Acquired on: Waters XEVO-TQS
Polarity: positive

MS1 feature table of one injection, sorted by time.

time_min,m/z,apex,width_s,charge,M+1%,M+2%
3.73,201.756,7.2e6,17,-,-,-
3.73,201.628,5.3e6,13,-,-,-
3.73,202.524,2.5e6,20,-,-,-
3.73,81.683,2.2e6,20,-,-,-
3.73,84.691,2.1e6,53,-,-,-
3.74,202.332,7.7e6,13,-,-,-
3.74,202.268,7.1e6,18,-,-,-
3.74,201.564,5.3e6,12,-,-,-
3.74,101.780,4.2e6,16,-,-,-
3.74,101.588,3.5e6,17,-,-,-
3.74,123.798,3.0e6,16,-,-,-
3.74,102.292,2.9e6,15,-,-,-
3.74,110.229,2.6e6,41,-,-,-
3.74,203.100,2.5e6,11,-,-,-
3.74,203.164,2.2e6,6,-,-,-
3.74,122.774,2.0e6,16,-,-,-
3.78,177.114,2.2e6,41,-,-,-
3.79,96.148,4.3e6,7,-,-,-
3.81,161.177,2.6e6,8,-,-,-
3.81,113.045,2.4e6,42,-,-,-
3.81,161.241,2.4e6,19,-,-,-
3.81,164.953,2.1e6,90,-,-,-
3.83,84.627,2.1e6,25,-,-,-
3.83,154.712,2.1e6,59,-,-,-
3.86,155.032,2.4e6,18,-,-,-
3.86,113.109,2.0e6,125,-,-,-
3.86,155.224,1.9e6,12,-,-,-
3.88,94.548,2.3e6,22,-,-,-
3.88,122.838,2.0e6,24,-,-,-
3.89,68.625,2.8e6,24,-,-,-
3.89,154.904,2.5e6,65,-,-,-
3.89,67.601,2.0e6,15,-,-,-
3.91,83.731,3.3e6,22,-,-,-
3.91,56.273,2.1e6,37,-,-,-
3.91,85.011,2.0e6,44,-,-,-
3.93,148.696,2.2e6,38,-,-,-
3.93,80.594,2.1e6,7,-,-,-
3.93,154.776,2.0e6,11,-,-,-
3.94,178.714,2.2e6,47,-,-,-
3.94,95.636,2.1e6,25,-,-,-
3.94,279.650,2.0e6,16,-,-,-
3.96,179.162,2.2e6,7,-,-,-
3.98,218.910,2.8e6,18,-,-,-
3.99,86.163,2.3e6,19,-,-,-
3.99,111.829,2.1e6,30,-,-,-
3.99,178.778,2.1e6,59,-,-,-
3.99,84.883,2.0e6,10,-,-,-
4.01,95.124,2.9e6,9,-,-,-
4.01,111.957,2.0e6,21,-,-,-
4.01,176.922,2.0e6,5,-,-,-
4.03,68.561,2.4e6,12,-,-,-
4.03,82.515,2.1e6,40,-,-,-
4.03,279.458,2.0e6,9,-,-,-
4.04,164.825,2.1e6,8,-,-,-
4.08,60.305,3.8e6,28,-,-,-
4.09,118.870,3.8e6,8,-,-,-
4.09,164.889,2.2e6,81,-,-,-
4.09,153.240,2.2e6,27,-,-,-
4.09,69.074,2.2e6,21,-,-,-
4.09,142.679,2.1e6,13,-,-,-
4.09,83.283,2.0e6,92,-,-,-
4.09,112.021,1.9e6,52,-,-,-
4.13,178.650,2.8e6,9,-,-,-
4.16,140.311,2.9e6,6,-,-,-
4.16,176.922,2.4e6,35,-,-,-
4.18,176.602,2.1e6,10,-,-,-
4.18,80.850,2.1e6,137,-,-,-
4.19,56.529,3.2e6,50,-,-,-
4.19,95.956,2.9e6,82,-,-,-
4.19,108.757,2.8e6,14,-,-,-
4.19,95.316,2.6e6,8,-,-,-
4.19,155.224,2.5e6,9,-,-,-
4.19,154.776,2.4e6,14,-,-,-
4.21,109.717,2.3e6,47,-,-,-
4.23,57.041,4.3e6,7,-,-,-
4.23,180.634,4.0e6,50,-,-,-
4.23,80.722,2.3e6,28,-,-,-
4.23,80.786,2.3e6,113,-,-,-
4.23,116.501,2.0e6,51,-,-,-
4.24,180.890,4.2e6,89,-,-,-
4.24,117.397,2.4e6,13,-,-,-
4.26,68.689,2.8e6,21,-,-,-
4.26,69.138,2.5e6,54,-,-,-
4.26,154.648,2.1e6,32,-,-,-
4.26,280.162,2.0e6,8,-,-,-
4.26,137.367,1.9e6,12,-,-,-
4.29,98.836,8.5e6,109,-,-,-
4.29,98.516,6.1e6,63,-,-,-
4.29,124.054,2.5e6,33,-,-,-
4.29,85.139,2.0e6,11,-,-,-
4.31,180.954,4.8e6,68,-,-,-
4.31,82.899,3.5e6,15,-,-,-
4.31,123.862,2.6e6,8,-,-,-
4.31,124.182,2.3e6,11,-,-,-
4.31,149.080,2.1e6,18,-,-,-
4.31,113.173,1.9e6,9,-,-,-
4.33,98.452,4.6e6,27,-,-,-
4.34,139.799,7.9e6,103,-,-,-
4.36,99.156,6.3e6,104,-,-,-
4.36,116.757,3.6e6,31,-,-,-
4.36,138.903,2.0e6,26,-,-,-
4.36,55.568,2.0e6,24,-,-,-
4.36,81.106,2.0e6,7,-,-,-
4.38,99.220,6.6e6,32,-,-,-
4.38,98.644,6.3e6,98,-,-,-
4.38,60.369,2.0e6,9,-,-,-
4.39,98.388,4.3e6,19,-,-,-
4.39,179.098,3.1e6,91,-,-,-
4.39,123.606,2.2e6,28,-,-,-
4.39,157.785,2.0e6,19,-,-,-
4.43,133.079,2.0e6,18,-,-,-
4.43,67.793,1.9e6,31,-,-,-
4.44,116.565,3.6e6,16,-,-,-
4.44,158.233,3.3e6,12,-,-,-
4.44,120.790,2.1e6,8,-,-,-
4.44,157.977,2.0e6,37,-,-,-
4.46,139.735,7.6e6,132,-,-,-
4.46,136.535,3.7e6,33,-,-,-
4.46,110.293,2.6e6,27,-,-,-
4.48,181.146,4.4e6,82,-,-,-
4.48,109.781,2.5e6,18,-,-,-
4.48,279.778,2.0e6,34,-,-,-
4.48,122.838,2.0e6,10,-,-,-
4.49,85.075,2.3e6,8,-,-,-
4.51,117.077,3.9e6,27,-,-,-
4.51,57.489,2.4e6,17,-,-,-
4.51,139.031,2.1e6,40,-,-,-
4.53,180.826,5.9e6,43,-,-,-
4.53,97.556,2.4e6,35,-,-,-
4.53,100.116,2.0e6,14,-,-,-
4.55,165.145,2.5e6,17,-,-,-
4.56,139.671,7.9e6,106,-,-,-
4.56,67.921,3.0e6,13,-,-,-
4.56,179.226,2.5e6,29,-,-,-
4.58,279.394,3.1e6,19,-,-,-
4.58,140.375,2.4e6,12,-,-,-
4.58,81.042,2.0e6,10,-,-,-
4.58,160.985,2.0e6,25,-,-,-
4.60,164.953,2.3e6,18,-,-,-
4.60,57.233,2.2e6,64,-,-,-
4.61,139.415,5.4e6,110,-,-,-
4.61,181.018,4.9e6,117,-,-,-
4.61,116.885,4.3e6,28,-,-,-
4.61,117.205,3.7e6,19,-,-,-
4.61,143.255,2.5e6,9,-,-,-
4.63,56.785,4.1e6,47,-,-,-
4.63,68.625,2.5e6,8,-,-,-
4.63,112.213,1.9e6,42,-,-,-
4.65,99.092,7.8e6,91,-,-,-
4.65,56.913,4.1e6,95,-,-,-
4.65,98.324,3.2e6,16,-,-,-
4.65,58.321,2.2e6,43,-,-,-
4.65,142.807,2.1e6,23,-,-,-
4.66,139.607,8.2e6,59,-,-,-
4.66,56.977,3.9e6,13,-,-,-
4.66,58.449,2.8e6,9,-,-,-
4.66,68.818,2.5e6,47,-,-,-
4.66,160.601,2.0e6,35,-,-,-
4.68,116.821,3.6e6,39,-,-,-
4.68,121.942,2.1e6,13,-,-,-
4.68,123.798,2.0e6,59,-,-,-
4.70,116.693,4.2e6,16,-,-,-
4.70,57.105,3.6e6,51,-,-,-
4.70,218.910,2.5e6,19,-,-,-
4.70,97.300,2.3e6,27,-,-,-
4.70,117.333,2.2e6,55,-,-,-
4.70,94.548,2.1e6,18,-,-,-
4.70,138.007,2.0e6,11,-,-,-
4.71,98.580,6.5e6,67,-,-,-
4.71,116.629,3.5e6,42,-,-,-
4.71,112.021,1.9e6,26,-,-,-
4.73,154.840,2.6e6,210,-,-,-
4.73,68.882,2.3e6,42,-,-,-
4.75,139.863,8.4e6,141,-,-,-
4.75,139.543,6.6e6,107,-,-,-
4.75,149.016,2.6e6,27,-,-,-
4.75,125.910,2.2e6,7,-,-,-
4.75,81.106,2.1e6,13,-,-,-
4.75,108.565,1.9e6,35,-,-,-
4.76,153.176,3.3e6,27,-,-,-
4.76,109.717,2.4e6,56,-,-,-
4.78,98.964,9.5e6,108,-,-,-
4.78,98.772,7.7e6,88,-,-,-
4.78,80.978,2.3e6,163,-,-,-
4.78,148.760,2.3e6,41,-,-,-
4.80,97.684,3.4e6,10,-,-,-
4.80,85.011,2.1e6,9,-,-,-
4.81,139.479,6.4e6,102,-,-,-
4.81,180.762,4.9e6,54,-,-,-
4.81,112.213,2.5e6,9,-,-,-
4.81,161.177,2.4e6,29,-,-,-
4.81,84.243,2.3e6,39,-,-,-
4.81,155.288,2.2e6,19,-,-,-
4.81,55.632,2.0e6,71,-,-,-
4.81,123.670,1.9e6,55,-,-,-
4.83,57.169,3.1e6,21,-,-,-
4.83,123.990,2.3e6,52,-,-,-
4.85,140.183,6.2e6,72,-,-,-
4.85,56.465,2.4e6,31,-,-,-
4.85,155.032,2.4e6,35,-,-,-
